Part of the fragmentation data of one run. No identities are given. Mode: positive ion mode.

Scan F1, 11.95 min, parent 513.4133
513.4113:100 511.2484:7 510.5909:6 511.3940:6 510.2870:5 489.7976:5 511.5057:4 285.8154:4 385.2570:3 413.0791:3 437.2187:3 151.0764:3 221.1191:3 116.0788:3

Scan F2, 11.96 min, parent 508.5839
508.5813:100 89.0604:8 256.3013:5 268.2926:4 123.0820:4 506.4542:3 261.1212:3 243.1233:3 143.0860:3 476.4095:3 172.1017:3 424.8183:3 491.2516:3 261.1902:3

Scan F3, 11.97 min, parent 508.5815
508.5802:100 505.4299:6 492.4409:5 177.1106:5 217.9591:4 151.1121:4 335.1430:4 123.1254:4 284.3274:4 506.5640:4 151.1534:3 175.1527:3 221.1443:3 435.0649:3

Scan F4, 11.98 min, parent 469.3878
469.3837:100 394.2651:16 197.0776:9 466.5007:9 466.5384:7 192.9958:7 127.0724:7 467.2260:6 125.0585:6 309.7980:6 172.0036:6 193.0696:6 467.5334:6 135.0834:5

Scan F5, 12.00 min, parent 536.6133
536.6143:100 489.8042:22 533.4655:10 490.8132:9 218.8724:8 177.1635:7 246.8088:6 318.7917:6 280.8740:6 534.4581:6 190.8730:5 336.8073:5 111.0845:5 281.2931:5

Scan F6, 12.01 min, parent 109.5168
97.0111:100 88.0046:62 106.0160:53 80.9399:50 87.0055:49 96.0095:48 98.9519:18 78.9990:16 107.0188:13 98.0063:13 102.9496:12 93.0032:10 77.9997:9 94.0461:8

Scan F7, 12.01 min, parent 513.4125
513.4128:100 510.5886:6 123.0794:4 163.1102:4 209.0782:4 295.1253:3 132.0998:3 510.4075:3 511.2165:3 235.0945:3 510.2922:3 221.0667:3 97.1021:3 311.1576:3

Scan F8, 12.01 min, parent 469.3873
469.3871:100 171.0180:11 181.0891:10 123.0402:9 431.2303:8 169.0854:8 407.2067:7 394.2689:7 466.3236:7 153.0521:7 466.5319:6 238.9948:6 370.2961:6 234.1881:6

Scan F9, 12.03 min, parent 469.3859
469.3885:100 466.5370:9 467.2262:9 123.0515:8 137.1321:7 253.1087:7 152.9975:7 137.0582:7 467.2647:7 99.0420:6 467.3932:6 306.8969:6 409.2828:5 305.1378:5

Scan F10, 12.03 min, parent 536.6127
536.6125:100 489.8022:22 381.7988:14 534.4786:10 507.8140:8 363.7898:7 223.0983:7 183.1057:6 308.8129:6 533.4508:6 230.1516:5 426.8002:5 534.6040:5 447.2904:5

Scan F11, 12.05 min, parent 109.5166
97.0105:100 88.0049:73 87.0050:40 106.0148:35 98.9505:27 96.0107:24 79.0001:15 98.0126:14 89.0011:9 88.0581:8 77.9990:8 97.9995:6 83.9975:5 100.0014:5

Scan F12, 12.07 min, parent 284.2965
284.2957:100 223.0917:8 229.2419:7 220.8690:6 123.0796:6 116.1069:6 125.1379:5 149.9476:5 212.1099:5 213.1117:5 191.1497:5 199.1954:5 220.0032:5 234.0847:5

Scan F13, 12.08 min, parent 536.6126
536.6132:100 489.8075:28 284.3312:12 318.7925:12 426.8007:9 490.8028:7 471.8017:7 533.4777:6 508.8249:6 363.8051:6 243.1214:6 335.1595:6 163.1479:6 318.7679:6

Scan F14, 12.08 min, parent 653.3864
653.3851:100 332.2200:21 651.3718:19 338.3483:17 607.3247:14 283.1131:14 290.9892:13 651.2823:12 355.1685:12 133.1038:11 203.0882:11 505.2494:11 145.0554:10 252.0058:10

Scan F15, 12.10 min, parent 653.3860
653.3839:100 651.4061:10 650.4580:9 177.1138:8 279.1546:7 393.2997:7 127.0771:6 645.0297:6 153.0903:6 161.0989:6 651.4771:6 109.0300:6 107.0883:5 197.1371:5

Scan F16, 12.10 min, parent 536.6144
536.6158:100 489.8046:35 490.8063:15 533.4559:14 336.8042:13 471.7945:13 487.8115:11 318.7949:11 273.7950:11 534.6106:9 389.2051:8 123.0437:8 426.7889:7 533.7967:7

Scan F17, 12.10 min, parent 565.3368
565.3327:100 310.3123:11 267.1202:10 239.1780:9 109.0651:9 91.0788:8 131.0877:8 132.9900:8 318.1512:6 561.8201:6 201.0857:6 502.4361:6 125.0933:6 451.2326:6

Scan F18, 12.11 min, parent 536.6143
536.6127:100 489.8092:38 336.7986:14 318.7907:11 284.3348:10 534.5934:9 533.4627:9 471.7889:9 507.8166:7 153.0912:6 290.7978:6 472.8078:6 426.7920:6 282.2786:5

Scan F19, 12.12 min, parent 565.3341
565.3367:100 563.3565:14 563.3017:10 323.1902:10 280.2083:9 279.1140:9 251.1271:8 281.2475:8 101.0599:8 122.0163:7 191.0325:7 376.1893:7 430.2389:7 227.0953:6

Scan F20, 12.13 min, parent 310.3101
310.3121:100 268.3005:19 293.0764:18 270.2786:17 179.1432:15 239.0902:13 253.1489:12 270.2557:12 293.1423:12 161.1361:12 300.7322:12 240.2050:11 98.1056:11 123.1195:11

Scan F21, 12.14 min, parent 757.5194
757.5236:100 117.0930:22 144.0772:18 746.5469:18 197.0818:13 89.0593:13 349.2794:12 255.1302:12 755.5616:12 755.4022:12 221.1114:11 754.5259:11 206.1382:10 272.0580:10

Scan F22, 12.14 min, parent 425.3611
425.3651:100 423.2109:35 209.0792:24 133.0868:18 408.3828:17 370.2463:16 116.0656:16 152.1596:15 149.0924:15 195.0469:15 247.0170:15 113.0679:14 358.0820:14 262.2597:14

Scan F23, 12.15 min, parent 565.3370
565.3381:100 181.0878:8 563.4419:8 193.0836:8 277.0196:7 370.8983:7 83.0874:7 163.1156:7 209.0755:7 292.3081:6 562.4218:6 101.0700:6 241.1791:6 279.0824:6

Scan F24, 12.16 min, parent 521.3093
507.4156:100 521.3066:93 509.3889:22 508.4155:22 171.0455:12 405.2939:10 518.3935:10 439.3184:9 181.0837:8 519.2874:8 519.2445:8 277.1414:7 401.2329:7 123.0785:7

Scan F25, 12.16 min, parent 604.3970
601.4850:100 177.1271:89 263.1654:53 602.4948:46 207.1061:42 89.0619:39 601.3841:39 602.3587:32 269.0911:30 213.0031:29 282.2785:29 475.2202:27 602.7496:26 195.1032:25

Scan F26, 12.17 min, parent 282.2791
282.2788:100 247.2441:30 97.0998:28 109.1023:25 139.0743:21 123.0820:21 188.9814:19 207.1427:18 195.0631:17 206.0884:17 207.1029:17 151.0323:16 239.1695:16 145.0933:15

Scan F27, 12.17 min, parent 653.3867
653.3882:100 117.0927:15 213.1072:11 651.4421:11 89.0612:10 316.2332:10 281.1367:10 651.3841:9 651.3456:8 332.3190:8 309.2125:7 251.1301:7 95.0810:7 650.5233:7

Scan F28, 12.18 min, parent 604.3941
604.3941:100 207.1037:88 177.1278:45 179.0046:41 602.4964:41 277.2111:39 214.0089:39 601.3779:37 210.9944:36 602.4534:30 263.1660:28 165.1638:28 122.0657:27 196.0001:27

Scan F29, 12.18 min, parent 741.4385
741.4398:100 89.0601:16 299.0654:15 737.5472:15 739.5148:14 739.6368:13 265.1821:13 441.4821:12 137.0566:12 739.4368:11 739.5669:11 413.2083:11 170.0963:11 188.1046:11

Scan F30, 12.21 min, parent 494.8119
489.8064:100 471.8038:47 493.3029:34 318.7942:27 426.7916:26 493.2220:23 268.2968:23 336.8010:23 290.7985:21 381.7906:19 111.1141:18 190.8747:18 251.8124:18 285.8115:16

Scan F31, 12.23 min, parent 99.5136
97.0111:100 88.0048:49 98.0072:39 89.0034:20 79.0022:19 84.9929:10 80.9392:5 88.9689:4

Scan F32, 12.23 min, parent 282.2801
282.2780:100 115.9652:50 163.0802:48 247.2335:37 176.9694:35 111.0783:34 149.1327:29 127.0765:27 266.2198:27 83.0854:26 212.2007:25 224.9663:25 125.0602:24 130.1259:24

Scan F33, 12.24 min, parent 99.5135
97.0107:100 88.0049:55 98.0045:34 87.0085:18 89.0047:16 88.1088:15 83.0885:12 84.9965:12 80.9403:7 88.0889:6

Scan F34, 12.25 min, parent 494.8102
489.8029:100 318.8060:49 336.7985:44 493.2257:41 287.7984:28 193.0545:27 442.8145:27 493.2613:27 381.7991:26 157.0873:25 325.1753:25 181.0887:24 207.9543:24 312.2636:24

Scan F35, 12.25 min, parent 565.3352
565.3337:100 123.0420:18 250.8190:15 310.3084:14 232.1360:12 352.8467:12 563.2690:11 563.3892:11 531.4823:11 393.3063:11 563.3495:11 391.2319:10 102.0686:10 381.1884:10

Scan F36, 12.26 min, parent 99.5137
97.0113:100 98.0091:88 88.0064:69 89.0028:43 79.0015:28 79.9984:19 93.0594:8 92.9535:7 80.9403:7 92.0075:7 80.0743:2

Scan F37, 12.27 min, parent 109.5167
97.0108:100 88.0055:86 106.0161:47 98.0133:44 87.0043:26 82.9393:23 96.0146:19 99.0150:16 98.9515:11 80.9379:11 107.0177:9 79.0006:8 86.0096:8 83.9983:7

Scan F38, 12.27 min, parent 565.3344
565.3344:100 563.3305:16 563.4332:11 177.1144:11 562.3887:9 155.0334:8 563.2716:8 272.2013:7 563.5071:7 300.3054:6 85.1034:6 117.0916:6 334.2195:6 472.3528:6

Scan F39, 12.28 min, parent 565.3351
565.3375:100 563.3666:14 563.4685:11 97.0672:10 367.2023:8 166.0887:8 125.0612:8 144.0798:7 299.9079:7 260.1491:7 267.1087:7 185.0829:7 224.1152:7 85.1058:7

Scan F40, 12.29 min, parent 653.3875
653.3823:100 651.5567:22 117.0896:12 179.1033:11 356.2089:10 651.5132:10 253.1286:9 581.3076:9 111.0811:8 101.0591:8 193.0884:8 171.1367:8 400.0087:8 650.4484:8

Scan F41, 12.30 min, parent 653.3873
653.3865:100 651.5596:19 197.0845:11 651.3159:10 137.0105:10 179.0688:10 131.1127:9 167.1423:9 281.1774:9 191.1874:8 252.1319:8 421.1944:8 617.4831:8 307.1823:8

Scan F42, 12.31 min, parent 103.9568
102.0066:100 92.0011:81 75.9366:46 77.9409:41 103.9571:35

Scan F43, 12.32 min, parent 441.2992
441.2952:100 439.2245:38 267.1131:20 123.0422:20 139.1132:17 369.1821:14 223.0938:12 191.1092:12 163.1553:11 225.0709:11 97.0995:11 377.9578:11 439.1471:11 382.4054:10

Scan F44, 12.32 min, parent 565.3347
565.3358:100 563.4485:14 299.3205:10 563.3906:9 133.1016:7 193.1605:7 237.0756:7 537.0041:7 195.1027:6 123.0809:6 100.0473:6 563.3062:6 151.0760:6 169.1965:6

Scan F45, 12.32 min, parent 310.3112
293.2818:100 81.0689:96 125.1338:88 294.2859:84 97.1037:81 210.1187:75 252.1352:74 123.0437:70 149.0993:65 253.1085:65 159.9705:64 83.0871:62 95.0869:62 160.0906:62

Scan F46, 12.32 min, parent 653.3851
653.3852:100 651.5201:11 651.4450:9 177.1135:9 651.5677:9 89.0614:8 651.1266:8 277.1426:7 237.1039:6 650.4316:6 649.3536:6 650.3615:6 283.1487:5 249.0448:5

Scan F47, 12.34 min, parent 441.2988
441.2979:100 181.0844:30 439.2050:22 439.2324:21 239.0927:17 123.0440:16 240.0863:13 163.0814:12 382.4002:11 419.7304:11 263.0208:11 209.0859:11 183.0627:10 217.1602:9

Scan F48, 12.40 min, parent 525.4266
525.4268:100 507.4165:62 508.4226:26 522.5980:13 271.1302:13 509.4004:11 523.6093:8 255.1377:8 522.3055:6 439.3177:6 198.0624:5 185.0210:4 510.3973:4 153.0092:4

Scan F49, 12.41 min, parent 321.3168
321.3143:100 125.0606:20 81.0701:19 139.0760:17 191.0664:15 303.3032:13 181.0790:12 237.1212:12 163.1521:11 221.1560:11 159.0869:10 177.1282:10 186.9909:10 83.0869:10

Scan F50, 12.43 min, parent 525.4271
525.4291:100 507.4169:72 508.4193:33 522.5983:12 271.1269:10 510.4012:8 523.3084:7 509.4122:7 181.0841:6 281.1480:6 171.0163:5 522.3130:5 523.2518:5 255.1323:5

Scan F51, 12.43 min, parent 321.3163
321.3138:100 241.1084:25 123.0809:23 135.1225:21 319.2370:21 319.1649:20 127.0740:19 141.0219:19 170.1614:18 302.2155:18 319.2919:18 219.0792:18 249.2620:18 319.1390:18

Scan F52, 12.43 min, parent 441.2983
441.3007:100 123.0446:14 439.2253:13 237.1125:11 439.1923:11 133.0877:8 253.1054:7 425.1867:7 267.1189:7 211.0639:6 221.0222:6 315.1275:6 438.5272:6 189.0906:6

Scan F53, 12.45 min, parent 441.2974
441.2975:100 439.2274:18 409.3887:10 123.0416:8 169.0467:8 199.0951:8 369.1707:8 197.0948:7 151.0351:6 121.1015:6 201.0633:6 203.0256:6 389.2766:6 227.0860:5

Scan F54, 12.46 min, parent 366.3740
366.3728:100 83.0865:15 125.1341:15 85.0990:14 123.0440:13 349.3525:11 90.9792:10 93.0703:10 107.0879:9 123.0828:9 97.0673:8 331.3490:8 237.1040:8 149.1352:7

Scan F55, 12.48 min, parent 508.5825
508.5828:100 339.3472:5 209.0790:4 381.9326:4 364.1911:3 295.1557:3 206.0837:3 407.3111:3 111.0499:3 434.3209:3 111.1215:3 464.1570:3 491.4495:3 125.1369:3

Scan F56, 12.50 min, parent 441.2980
441.2988:100 439.2188:15 439.2879:15 197.0789:14 125.0249:12 101.0598:11 195.0996:11 293.1579:11 168.1468:10 239.0620:10 169.0379:9 283.1190:9 113.0600:8 287.0923:8

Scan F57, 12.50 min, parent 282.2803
282.2784:100 102.0938:24 100.0768:23 215.8842:21 210.8854:18 123.0795:17 141.0903:16 111.1183:16 265.2535:14 226.1889:13 85.1026:13 97.1032:13 219.0130:13 195.8766:12

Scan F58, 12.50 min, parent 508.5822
508.5788:100 506.3167:6 246.8069:5 263.0858:5 436.7213:5 505.3093:5 123.0455:5 197.0854:5 454.2881:5 123.0795:4 462.1705:4 224.0070:4 447.2681:4 506.2683:4

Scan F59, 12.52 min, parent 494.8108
489.8101:100 354.8153:39 336.8021:38 487.8097:34 493.2703:34 318.7996:32 475.3989:23 251.1310:21 285.8112:21 381.8000:21 209.0807:20 471.7875:18 490.8015:18 453.7847:17

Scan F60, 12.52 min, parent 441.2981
441.2994:100 439.2303:27 359.0338:21 161.1358:18 181.0887:16 123.0408:16 237.1087:14 165.0906:13 311.1540:13 145.0650:12 195.0702:12 439.3833:12 341.2551:12 154.1679:11

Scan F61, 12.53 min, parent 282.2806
282.2791:100 95.0857:19 123.0822:17 247.2543:16 97.1016:13 266.2492:11 151.1506:10 226.2221:10 191.1841:10 169.0540:8 264.2724:8 196.0215:8 237.1117:8 111.0804:8

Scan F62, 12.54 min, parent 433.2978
433.2983:100 196.9772:39 197.0121:31 164.9871:25 179.0058:21 393.3018:20 180.9825:16 141.1672:16 214.0057:14 283.0809:14 229.9989:14 113.1343:14 165.9887:11 166.9812:11

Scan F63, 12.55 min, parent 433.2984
433.2979:100 229.0013:20 213.0065:16 197.0121:16 194.9957:14 179.0005:13 393.2998:13 180.9800:10 282.1069:9 143.0703:8 267.0888:8 431.2028:7 141.1649:7 214.9823:7

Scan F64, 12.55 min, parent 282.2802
282.2783:100 265.2490:47 191.1097:39 198.0501:38 247.2361:28 265.2185:27 155.0858:26 235.1329:26 81.0722:25 115.0841:24 219.1385:24 248.0018:23 123.1156:22 150.1430:22

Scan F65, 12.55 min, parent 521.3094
521.3098:100 507.4167:80 518.4629:19 439.3187:14 271.1299:12 508.4181:11 509.3990:11 296.3355:9 109.0984:9 239.1765:8 519.3030:8 423.3296:7 519.3877:7 283.1268:6

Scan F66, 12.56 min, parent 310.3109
310.3108:100 275.2797:31 291.2712:30 181.0874:29 101.0689:28 139.1154:25 195.9506:24 123.0767:22 293.2834:20 239.1313:20 251.0973:19 163.0731:19 169.8692:19 114.0887:18

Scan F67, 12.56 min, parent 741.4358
741.4391:100 299.0647:27 433.3019:12 737.4823:12 207.0311:11 739.6103:10 415.0308:10 225.0475:10 181.0851:8 419.2006:8 111.1158:7 503.0968:7 369.1857:7 185.1321:7

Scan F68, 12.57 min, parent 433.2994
433.2952:100 197.0137:37 179.0015:32 229.0000:17 393.2992:16 213.0052:16 164.9855:14 267.0942:14 180.9810:14 281.1055:12 210.9947:10 431.3155:10 431.2294:10 214.9871:10

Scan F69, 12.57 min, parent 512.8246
509.5853:100 510.5917:85 489.8109:49 511.2891:30 123.0853:28 510.2492:27 273.1089:25 123.0440:25 125.0214:24 309.1660:23 237.1133:22 255.1222:22 471.8091:22 511.2367:21

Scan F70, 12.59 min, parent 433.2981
433.2966:100 194.9981:44 229.0027:26 213.0054:22 178.9999:21 214.0047:17 196.9776:16 281.1074:13 180.0027:12 197.0125:12 180.9824:12 85.1036:12 393.2989:10 267.0913:9

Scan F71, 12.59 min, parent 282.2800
282.2784:100 121.1048:26 114.0898:24 123.0835:23 248.2561:23 135.1149:23 247.2390:19 191.1804:15 238.8760:15 279.9090:15 95.0860:14 224.1467:13 165.0646:13 277.9162:13

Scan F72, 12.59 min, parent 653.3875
653.3855:100 651.3682:11 282.2846:11 123.0435:10 495.2344:9 651.3374:9 651.4495:8 385.2272:7 89.0611:7 181.0755:7 650.4697:7 188.1028:6 279.1211:6 398.2854:6

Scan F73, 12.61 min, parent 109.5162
97.0115:100 106.0161:63 88.0075:48 80.9409:38 100.9493:20 78.9986:17 93.0050:15 98.9511:12 98.0134:11 96.0113:10 98.1040:10 107.0198:6 83.9959:5

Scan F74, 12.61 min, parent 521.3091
521.3082:100 507.4163:88 509.3939:25 508.4127:13 271.1386:12 519.2711:10 155.0177:9 187.0349:9 439.3111:9 195.1021:9 281.1496:8 113.0648:8 519.4649:7 385.3034:7

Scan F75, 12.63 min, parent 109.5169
97.0107:100 106.0152:51 88.0046:37 78.9999:30 80.9414:20 83.9975:15 87.0060:12 98.0137:10 93.0033:6 82.9372:5 100.9482:5 101.0028:2

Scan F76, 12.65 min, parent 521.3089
521.3093:100 507.4159:62 508.4228:13 271.1290:11 509.3923:10 519.3038:7 365.1638:6 153.0576:6 519.3620:6 121.0137:5 184.0466:5 125.0991:5 187.0370:5 253.0499:5

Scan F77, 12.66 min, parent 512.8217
509.5825:100 487.8171:59 318.7881:55 510.5901:52 489.8005:45 218.8771:40 209.0792:38 109.0657:33 511.2378:31 181.0825:30 123.0832:27 167.1438:25 367.2375:24 123.0414:24

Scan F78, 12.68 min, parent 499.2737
499.2755:100 476.4030:27 497.2662:27 496.5369:22 455.3220:22 425.2076:20 349.2038:18 133.0848:17 197.0781:16 211.1302:16 115.0830:16 336.3144:15 177.0874:15 179.0688:15

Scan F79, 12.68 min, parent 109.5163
97.0110:100 88.0054:54 106.0165:29 80.9402:21 97.9989:14 87.0065:14 83.9985:12 98.9507:12 89.0049:8 107.0204:7 81.0152:5

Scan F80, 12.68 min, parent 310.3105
310.3107:100 293.2899:19 123.0781:12 294.2411:11 83.0878:10 248.0752:10 254.0920:9 123.0441:9 307.3218:9 294.2802:8 93.0731:8 177.1669:8 81.0725:8 111.0815:8

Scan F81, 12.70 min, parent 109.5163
97.0103:100 106.0166:90 88.0065:88 80.9427:59 107.0190:37 87.0038:28 89.0020:27 98.0095:15 98.9528:13 100.9509:9

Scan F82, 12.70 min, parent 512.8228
509.5838:100 123.0440:34 510.5807:34 509.5409:25 489.8080:25 511.2605:24 123.1192:20 153.0494:19 109.0655:19 181.0517:17 471.7932:17 510.2588:16 354.8157:16 426.7947:15

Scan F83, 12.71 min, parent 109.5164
88.0052:100 97.0115:57 106.0159:33 80.9404:23 98.0126:12 79.0000:11 87.0050:10 98.9578:9 82.9386:8 96.0094:6 77.9995:5 88.1234:4 106.0693:2

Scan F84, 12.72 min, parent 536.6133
536.6114:100 489.8050:52 318.7919:27 471.7915:24 490.8125:21 507.8152:19 336.8016:17 381.8022:13 251.8097:11 477.2975:10 365.1732:10 472.7943:10 499.2714:10 172.8664:9

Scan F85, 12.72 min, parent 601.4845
601.4885:100 178.9996:68 194.9971:62 177.1263:55 207.1045:51 229.0001:41 223.1035:39 214.9872:34 247.0166:33 599.4709:30 197.0110:30 267.0873:28 121.0639:26 164.9955:25

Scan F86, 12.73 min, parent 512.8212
509.5809:100 510.5748:65 489.8083:56 123.0433:37 510.2268:30 453.7953:28 113.0602:25 277.2193:25 181.0886:24 511.2591:23 139.0747:23 408.7825:22 233.1907:18 291.1763:18

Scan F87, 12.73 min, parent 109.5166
97.0105:100 88.0062:77 79.0007:53 98.0143:31 106.0153:17 87.0049:11 80.9398:10 82.9385:9 99.0140:9 81.0717:8 105.9918:7 83.0636:7 98.9437:6 83.9974:6

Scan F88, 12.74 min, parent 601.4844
177.1272:100 601.4857:98 179.0000:92 194.9946:83 213.0072:65 163.0743:43 121.0654:42 207.1064:39 229.0009:33 599.3270:33 97.0648:30 575.4302:30 182.0533:29 210.9911:29

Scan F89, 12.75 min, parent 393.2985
393.2995:100 391.2101:8 391.2530:4 331.1617:4 354.3710:3 374.2669:3 271.2234:2 163.1137:2 163.0572:2 267.0775:2 338.7320:2 167.0370:2 197.1146:2 261.1799:2

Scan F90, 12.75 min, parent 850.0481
808.0034:100 809.0173:13 850.0602:13 295.1536:12 250.9119:11 371.1016:11 285.0125:10 355.0693:10 356.0779:10 135.1220:10 847.6215:10 373.0923:10 197.0804:9 543.9521:9

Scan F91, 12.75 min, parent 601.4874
601.4837:100 197.0140:42 164.9871:42 177.1277:32 179.0029:30 180.9792:30 213.0047:27 263.1625:24 214.9888:21 198.9896:21 123.0803:19 121.0661:19 229.0022:18 500.7850:18

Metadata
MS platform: maXis 4G
Sample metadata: run type: blank
Project: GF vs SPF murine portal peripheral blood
